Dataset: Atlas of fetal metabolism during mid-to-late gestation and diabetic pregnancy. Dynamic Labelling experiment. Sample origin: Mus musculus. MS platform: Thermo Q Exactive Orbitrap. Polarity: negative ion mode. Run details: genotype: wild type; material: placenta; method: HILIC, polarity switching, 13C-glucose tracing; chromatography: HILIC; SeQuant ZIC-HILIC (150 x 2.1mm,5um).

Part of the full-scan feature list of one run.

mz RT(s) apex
322.8908 1359 2.1e4
84.0269 1359 2.1e4
340.9073 1359 2.0e4
396.8506 1359 2.0e4
154.0493 1359 1.9e4
115.0286 1359 1.6e4
98.0344 1362 4.5e4
193.0716 1362 4.0e4
137.0451 1362 3.1e4
127.0132 1362 2.6e4
72.9916 1362 2.6e4
406.8791 1362 2.5e4
185.0452 1362 2.2e4
189.0404 1362 2.2e4
115.0133 1362 1.8e4
137.0533 1362 1.6e4
124.0136 1362 1.6e4
154.0241 1362 1.6e4
96.0188 1362 1.5e4
226.0720 1362 1.3e4
219.0509 1362 1.1e4
110.0425 1365 5.1e4
205.0716 1365 4.7e4
488.8263 1365 2.6e4
85.0392 1365 2.4e4
412.8836 1365 2.4e4
198.0769 1365 2.2e4
104.0238 1365 1.9e4
155.0809 1365 1.6e4
148.0136 1365 1.3e4
478.8553 1368 3.3e4
168.0399 1368 3.2e4
180.0762 1368 2.3e4
351.8883 1368 2.3e4
207.0873 1368 1.6e4
176.0561 1368 1.6e4
206.0669 1368 1.4e4
107.0235 1372 2.0e5
86.0232 1372 1.8e5
111.0184 1372 1.8e5
121.0391 1372 1.7e5
137.0340 1372 1.6e5
82.0283 1372 1.5e5
95.0235 1372 1.5e5
113.0340 1372 1.5e5
110.0344 1372 1.4e5
99.0184 1372 1.3e5
119.0234 1372 1.3e5
97.0392 1372 1.2e5
96.0075 1372 1.2e5
164.0449 1372 1.2e5
118.0394 1372 1.1e5
123.0183 1372 1.1e5
150.0292 1372 1.1e5
152.0449 1372 1.1e5
114.0181 1372 1.1e5
127.0496 1372 9.3e4
146.0343 1372 8.8e4
138.0292 1372 8.8e4
110.0232 1372 8.6e4
149.0452 1372 8.3e4
133.0391 1372 8.1e4
140.0449 1372 7.9e4
160.0499 1372 7.4e4
100.0024 1372 6.7e4
120.0187 1372 6.1e4
141.0289 1372 6.1e4
135.0184 1372 6.1e4
178.0606 1372 6.1e4
191.0559 1372 5.8e4
173.0453 1372 5.7e4
151.0496 1372 5.7e4
159.0661 1372 5.6e4
179.0558 1372 5.4e4
149.0340 1372 5.3e4
176.0449 1372 5.3e4
135.0547 1372 5.1e4
202.0719 1372 5.0e4
126.0292 1372 5.0e4
93.0079 1372 4.8e4
85.0028 1372 4.5e4
153.0289 1372 4.4e4
177.0766 1372 4.3e4
155.0445 1372 4.2e4
115.0497 1372 4.2e4
154.0605 1372 4.1e4
94.0283 1372 4.0e4
203.0559 1372 3.8e4
76.9865 1372 3.8e4
162.0293 1372 3.6e4
177.0402 1372 3.3e4
129.0290 1372 3.3e4
101.0341 1372 3.1e4
97.0028 1372 2.8e4
194.0556 1372 2.8e4
180.0399 1372 2.8e4
79.0286 1372 2.8e4
139.0132 1372 2.7e4
142.0494 1372 2.1e4
172.0501 1372 2.0e4
135.0660 1372 2.0e4
76.0025 1372 1.9e4
127.0384 1372 1.9e4
119.0598 1372 1.9e4
165.0765 1372 1.8e4
184.0608 1372 1.8e4
221.0665 1372 1.7e4
404.8701 1372 1.7e4
105.0442 1375 1.9e5
107.0347 1375 1.9e5
579.8076 1375 1.9e5
80.9636 1375 1.6e5
92.0239 1375 1.5e5
120.0551 1375 1.4e5
163.0608 1375 1.4e5
738.7535 1375 1.4e5
130.0394 1375 1.3e5
145.0504 1375 1.2e5
150.0656 1375 1.2e5
123.0547 1375 1.1e5
124.0500 1375 1.1e5
175.0609 1375 1.1e5
166.0602 1375 1.0e5
844.7174 1375 9.3e4
72.0076 1375 9.2e4
121.0503 1375 8.9e4
81.0443 1375 8.7e4
791.7353 1375 8.7e4
75.0072 1375 8.7e4
139.0496 1375 8.6e4
131.0348 1375 8.4e4
187.0609 1375 8.3e4
133.0503 1375 8.2e4
162.0656 1375 8.1e4
112.0388 1375 7.5e4
189.0766 1375 7.3e4
147.0660 1375 6.4e4
950.6818 1375 6.4e4
111.0548 1375 6.3e4
138.0656 1375 5.5e4
116.0238 1375 5.4e4
100.0388 1375 5.0e4
108.0551 1375 4.6e4
135.0296 1375 4.5e4
144.0551 1375 4.2e4
277.1828 1375 4.0e4
147.0297 1375 3.7e4
182.0555 1375 3.7e4
84.0076 1375 3.7e4
146.0707 1375 3.5e4
99.0436 1375 3.4e4
201.0765 1375 3.3e4
217.0716 1375 3.2e4
158.0343 1375 3.0e4
141.0653 1375 2.9e4
122.0232 1375 2.7e4
90.0082 1375 2.7e4
151.0608 1375 2.7e4
159.0296 1375 2.6e4
102.9883 1375 2.5e4
87.0548 1375 2.5e4
188.0562 1375 2.5e4
232.0825 1375 2.4e4
96.0552 1375 2.3e4
138.0544 1375 2.3e4
228.0876 1375 2.1e4
212.0920 1375 1.5e4
305.2141 1378 1.5e5
200.9558 1378 1.3e5
291.1987 1378 1.2e5
134.9839 1378 1.0e5
241.2157 1378 1.0e5
272.8819 1378 9.2e4
240.9484 1378 9.2e4
299.2576 1378 8.0e4
297.2418 1378 6.6e4
82.0395 1378 6.6e4
162.9513 1378 6.4e4
100.0000 1378 6.1e4
82.9731 1378 6.0e4
122.9612 1378 4.3e4
199.0055 1378 3.8e4
228.9422 1378 3.7e4
118.0030 1378 3.5e4
186.0769 1378 3.2e4
280.9411 1378 2.8e4
173.0815 1378 2.7e4
188.9465 1378 2.6e4
640.7764 1378 2.5e4
162.9676 1378 2.2e4
346.9124 1378 2.1e4
110.0708 1378 1.6e4
141.0541 1378 1.4e4
292.1904 1381 1.9e5
221.1532 1381 1.9e5
77.9680 1381 1.8e5
109.9404 1381 1.6e5
220.1454 1381 1.5e5
176.9401 1381 1.5e5
148.9509 1381 1.5e5
96.9832 1381 1.5e5
290.0279 1381 1.5e5
78.9653 1381 1.4e5
269.2473 1381 1.3e5
207.1375 1381 1.1e5
94.9823 1381 1.1e5
381.2011 1381 1.0e5
272.0174 1381 9.6e4
232.9232 1381 9.0e4
98.9504 1381 8.4e4
173.9559 1381 8.1e4
260.1279 1381 7.1e4
111.9358 1381 6.7e4
253.1432 1381 6.5e4
351.1907 1381 6.4e4
94.9819 1381 6.2e4
384.8739 1381 6.1e4
434.8528 1381 5.8e4
94.9760 1381 5.7e4
250.0353 1381 4.4e4
166.0452 1381 4.4e4
234.1487 1381 4.3e4
155.9452 1381 4.3e4
126.9034 1381 4.1e4
540.8168 1381 3.6e4
474.8455 1381 3.5e4
306.9711 1381 3.3e4
167.0521 1381 3.1e4
168.0568 1381 3.1e4
417.8598 1381 2.7e4
331.8920 1381 2.2e4
210.0785 1381 1.5e4
170.1170 1385 1.7e5
226.1797 1385 1.6e5
114.9346 1385 1.3e5
139.9365 1385 1.1e5
133.0642 1385 1.0e5
186.1119 1385 8.5e4
235.1690 1385 7.1e4
116.9328 1385 5.1e4
166.0456 1385 3.1e4
308.9715 1385 2.4e4
224.9145 1385 1.9e4
352.0019 1385 1.4e4
235.1801 1388 1.8e5
331.2659 1388 1.5e5
266.9279 1388 1.2e5
254.2476 1388 6.7e4
306.9202 1388 6.0e4
372.8914 1388 5.9e4
108.0201 1388 4.0e4
163.0384 1388 2.0e4
253.0851 1388 1.4e4
275.0894 1391 3.2e4
163.1111 1395 1.3e5
162.9515 1395 3.8e4
438.8630 1395 2.7e4
183.0798 1395 2.6e4
732.0883 1398 1.7e4
386.8788 1398 1.4e4
122.9614 1401 2.8e4
114.9565 1401 1.3e4
133.9900 1401 1.2e4
150.0002 1401 1.2e4
224.0816 1404 1.9e4
461.1579 1404 1.1e4
153.0904 1404 1.0e4
792.7374 1404 1.0e4
178.0527 1408 3.0e4
228.9213 1408 2.8e4
122.9622 1408 1.5e4
279.9276 1408 1.4e4
178.9324 1408 1.3e4
180.0320 1415 6.9e4
79.9554 1415 4.1e4
878.2050 1415 1.1e4
120.9948 1419 5.0e4
152.0370 1419 3.2e4
166.0164 1419 1.7e4
270.9776 1419 9.2e3
548.8259 1419 9.2e3
187.0959 1422 1.1e4
796.2353 1422 1.1e4
259.1053 1422 9.5e3
240.1421 1425 1.4e4
183.0234 1425 1.0e4
173.1167 1425 8.8e3
403.0280 1429 2.0e4
405.0282 1429 1.8e4
754.0784 1429 1.7e4
253.0852 1429 1.0e4
162.9676 1429 8.2e3
133.0391 1432 1.6e4
816.2319 1432 1.6e4
898.2015 1432 1.4e4
474.8454 1432 1.0e4
224.0915 1436 1.0e4
207.1376 1436 8.9e3
227.0911 1440 1.6e4
94.9821 1440 1.4e4
172.1406 1440 1.0e4
331.8922 1443 1.3e4
160.0499 1443 1.1e4
207.0486 1443 1.0e4
327.1620 1443 7.4e3
124.0057 1447 3.3e4
330.1697 1447 1.2e4
153.0903 1447 1.0e4
197.0805 1450 1.0e4
135.0660 1457 2.0e4
792.7378 1457 1.3e4
119.0235 1457 1.2e4
193.0490 1457 9.7e3
966.0061 1457 8.8e3
253.1433 1457 8.8e3
145.0502 1460 2.9e4
175.0609 1460 2.2e4
146.0707 1460 2.0e4
189.0762 1460 1.8e4
173.0443 1460 1.4e4
152.0448 1460 1.3e4
123.0183 1460 1.2e4
149.0591 1460 1.2e4
138.0292 1460 1.2e4
215.0912 1460 1.2e4
164.0450 1460 1.1e4
110.0424 1460 8.9e3
327.1787 1460 8.3e3
213.1480 1464 1.3e4
763.2498 1464 1.1e4
235.1325 1464 1.1e4
342.1334 1464 8.0e3
187.1323 1467 1.1e4
228.9422 1471 2.7e4
188.9466 1471 1.6e4
114.9565 1471 1.4e4
248.9719 1471 1.1e4
227.1639 1474 1.5e4
228.9412 1478 2.9e4
129.0177 1478 1.4e4
381.0250 1478 1.4e4
266.1500 1478 1.3e4
137.0228 1478 1.2e4
298.1548 1478 1.2e4
280.2633 1478 1.1e4
228.2035 1481 1.6e4
219.1125 1481 1.3e4
166.0469 1481 1.3e4
131.9662 1481 1.2e4
116.0782 1481 9.7e3
282.2507 1488 1.4e4
173.1167 1488 1.3e4
931.1870 1488 1.1e4
191.1061 1488 1.1e4
720.7622 1488 9.4e3
98.9504 1491 1.4e4
188.9286 1495 2.1e4
135.0547 1495 1.2e4
898.7011 1498 1.5e4
417.8600 1498 1.1e4
155.0334 1498 1.1e4
194.0806 1498 1.1e4
315.0535 1498 1.0e4
151.0496 1498 9.4e3
91.6373 1501 1.6e4
131.0697 1501 1.2e4
101.9793 1501 1.1e4
207.1376 1501 9.8e3
185.0440 1508 1.4e4
228.9422 1512 3.7e4
408.8528 1512 1.3e4
123.9005 1512 1.3e4
79.8632 1512 1.2e4
351.8881 1512 1.0e4
188.9284 1515 2.7e4
119.0334 1515 1.8e4
869.2137 1515 1.4e4
215.0913 1515 1.4e4
169.1218 1515 1.1e4
186.0768 1515 1.1e4
142.9222 1515 1.0e4
139.0496 1515 9.0e3
211.1326 1519 1.1e4
198.0769 1519 8.2e3
228.9419 1522 4.0e4
951.1832 1522 1.2e4
375.8673 1522 1.1e4
637.2900 1525 1.3e4
162.9528 1529 2.2e4
103.4113 1529 1.3e4
177.0766 1532 1.3e4
210.1120 1532 1.2e4
505.8454 1532 1.1e4
221.1167 1532 9.7e3
166.0596 1536 1.8e4
334.9156 1536 1.8e4
108.0200 1536 1.3e4
125.0591 1536 1.1e4
860.3766 1539 2.0e4
88.0388 1539 1.2e4
